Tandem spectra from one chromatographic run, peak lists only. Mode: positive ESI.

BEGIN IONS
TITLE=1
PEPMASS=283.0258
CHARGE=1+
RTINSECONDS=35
218.9836 100
260.0099 51
232.0151 23
236.9587 16
200.9728 16
218.9512 14
241.9994 9
190.9884 8
84.9597 7
232.9279 5
283.0255 2
259.9653 2
250.9382 2
END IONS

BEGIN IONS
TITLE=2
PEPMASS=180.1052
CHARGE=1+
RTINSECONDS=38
180.1038 100
120.8783 46
161.9400 17
96.9952 16
102.9029 5
162.0914 3
134.0125 3
120.0807 2
137.1076 2
143.9290 1
116.0021 1
115.0058 1
78.9844 1
161.9048 1
120.9132 1
138.9240 1
163.0865 1
END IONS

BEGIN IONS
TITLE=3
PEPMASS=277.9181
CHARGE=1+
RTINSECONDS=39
254.9021 100
277.9182 15
226.9074 11
260.1382 7
272.9119 5
236.8934 5
272.8823 4
261.1244 3
84.9599 3
END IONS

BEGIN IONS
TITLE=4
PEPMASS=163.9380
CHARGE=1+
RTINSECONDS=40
163.9379 100
104.9007 93
100.0243 63
118.0349 20
122.8734 13
82.0139 11
145.9273 9
146.0967 8
122.9114 8
140.9214 6
146.0293 5
158.9323 4
123.0403 3
149.0836 3
122.0192 3
141.0507 3
140.0342 2
END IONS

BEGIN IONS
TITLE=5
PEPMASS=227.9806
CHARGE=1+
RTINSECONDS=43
181.9484 100
163.9378 82
204.9644 17
186.9539 14
104.9008 12
145.9270 8
END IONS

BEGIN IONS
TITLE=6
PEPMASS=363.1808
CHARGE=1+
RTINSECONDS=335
363.1844 100
345.1711 36
327.1597 25
299.1643 21
281.1535 18
345.1324 17
299.1280 15
317.1389 12
317.1755 12
271.1688 12
157.1015 12
253.1594 11
197.1322 10
173.0963 10
161.0959 10
173.1329 9
175.1115 9
243.1376 9
183.1165 8
239.1432 8
303.1573 7
327.1236 6
346.1678 5
309.1466 5
241.1226 5
185.1322 5
215.1075 5
171.1164 5
END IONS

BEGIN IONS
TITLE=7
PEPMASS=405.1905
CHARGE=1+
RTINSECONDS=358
405.1943 100
387.1798 40
341.1758 18
387.1403 12
197.1326 9
225.1278 9
369.1709 9
145.1013 8
327.1604 8
281.1531 8
295.1682 7
215.1061 7
209.1330 7
351.1588 7
229.1218 7
370.1738 6
175.1116 6
359.1855 6
187.1116 6
121.1016 6
309.1488 6
119.0857 6
269.1524 5
171.1161 5
201.0912 5
211.1496 5
93.0699 5
159.1171 5
END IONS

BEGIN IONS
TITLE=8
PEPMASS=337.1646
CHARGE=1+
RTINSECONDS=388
319.1538 100
337.1616 92
273.1482 67
301.1427 60
291.1576 46
319.1905 31
301.1791 29
159.1167 29
231.1380 27
185.1327 26
145.1012 25
213.1278 24
227.1429 24
171.1167 23
245.1536 23
320.1569 23
229.1586 23
277.1420 22
199.1484 22
157.1013 21
123.0803 21
255.1381 20
121.1012 20
173.1319 20
259.1317 20
107.0856 13
133.1010 13
273.1837 12
END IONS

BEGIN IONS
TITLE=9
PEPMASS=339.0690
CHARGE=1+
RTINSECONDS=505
316.0524 100
84.9598 97
288.0573 37
298.0415 20
334.0630 19
102.9703 16
306.0676 12
120.9806 6
270.0470 5
339.0720 3
286.0415 2
END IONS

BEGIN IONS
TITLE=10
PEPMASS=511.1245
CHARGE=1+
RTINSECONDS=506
316.0525 100
84.9598 49
288.0570 24
298.0416 19
334.0633 15
102.9701 7
306.0682 7
201.1275 6
270.0468 6
339.0681 2
END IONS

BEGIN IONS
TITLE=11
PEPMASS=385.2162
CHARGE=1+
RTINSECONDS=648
385.2166 100
133.0648 91
324.3259 45
246.1036 6
353.0180 4
END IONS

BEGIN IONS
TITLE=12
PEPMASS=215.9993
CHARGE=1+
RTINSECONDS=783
87.9771 100
173.9886 62
174.1023 5
175.0979 4
176.1055 4
134.0710 4
188.1182 2
END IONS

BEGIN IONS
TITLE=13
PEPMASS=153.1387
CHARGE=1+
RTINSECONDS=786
89.0020 100
153.1386 43
98.0073 35
117.9595 33
101.0111 24
135.9701 19
112.0179 18
140.9754 12
111.9683 9
79.9966 7
118.9673 5
129.9788 3
110.0161 3
100.0142 3
END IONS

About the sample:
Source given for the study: environmental samples
Instrument: Q Exactive
Study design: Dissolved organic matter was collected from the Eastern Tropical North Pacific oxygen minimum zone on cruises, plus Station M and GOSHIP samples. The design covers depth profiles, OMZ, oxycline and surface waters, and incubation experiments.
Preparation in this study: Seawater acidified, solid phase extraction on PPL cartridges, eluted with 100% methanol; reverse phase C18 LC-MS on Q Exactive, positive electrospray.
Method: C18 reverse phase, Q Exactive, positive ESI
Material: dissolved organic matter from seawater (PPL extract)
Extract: solid phase extraction (PPL), methanol
Title: Lab ETNP 2017 and 2018
